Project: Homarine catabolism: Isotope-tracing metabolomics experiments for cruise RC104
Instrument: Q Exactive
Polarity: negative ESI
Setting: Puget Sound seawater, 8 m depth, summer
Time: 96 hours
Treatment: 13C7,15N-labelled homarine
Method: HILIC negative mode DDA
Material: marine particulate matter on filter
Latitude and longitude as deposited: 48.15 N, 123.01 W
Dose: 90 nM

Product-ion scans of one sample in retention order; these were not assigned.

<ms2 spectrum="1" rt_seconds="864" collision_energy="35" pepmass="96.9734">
<mz>79.9561</mz>
<rel>100</rel>
</ms2>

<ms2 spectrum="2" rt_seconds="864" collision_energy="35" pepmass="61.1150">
<mz>60.9918</mz>
<rel>100</rel>
</ms2>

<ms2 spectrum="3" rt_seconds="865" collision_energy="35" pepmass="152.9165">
<mz>152.9165</mz>
<rel>100</rel>
</ms2>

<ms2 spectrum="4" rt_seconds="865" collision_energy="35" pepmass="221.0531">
<mz>76.0048 76.0791 76.9192 76.9563 83.0242 96.9587 98.9546 98.9629 100.9589 136.9388 138.9364 140.9323 140.9402 203.1977 215.7753 215.7888</mz>
<rel>4 4 4 4 4 9 35 6 8 5 100 75 13 3 15 20</rel>
</ms2>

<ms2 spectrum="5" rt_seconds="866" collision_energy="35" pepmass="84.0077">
<mz>57.0333 58.0637</mz>
<rel>100 46</rel>
</ms2>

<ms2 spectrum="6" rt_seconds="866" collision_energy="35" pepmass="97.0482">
<mz>79.9561</mz>
<rel>100</rel>
</ms2>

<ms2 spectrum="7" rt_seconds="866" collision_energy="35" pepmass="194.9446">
<mz>96.9588</mz>
<rel>100</rel>
</ms2>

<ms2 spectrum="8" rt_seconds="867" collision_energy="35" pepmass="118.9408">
<mz>95.9510 118.9408</mz>
<rel>30 100</rel>
</ms2>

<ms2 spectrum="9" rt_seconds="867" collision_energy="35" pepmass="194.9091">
<mz>96.9588</mz>
<rel>100</rel>
</ms2>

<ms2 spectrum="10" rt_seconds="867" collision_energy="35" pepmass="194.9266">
<mz>96.9588 194.9266</mz>
<rel>100 1</rel>
</ms2>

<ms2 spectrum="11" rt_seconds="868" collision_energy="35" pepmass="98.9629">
<mz>81.9519 98.9628</mz>
<rel>22 100</rel>
</ms2>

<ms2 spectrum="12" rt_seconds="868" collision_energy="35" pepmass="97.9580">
<mz>80.9554 81.9519 97.9582</mz>
<rel>4 1 100</rel>
</ms2>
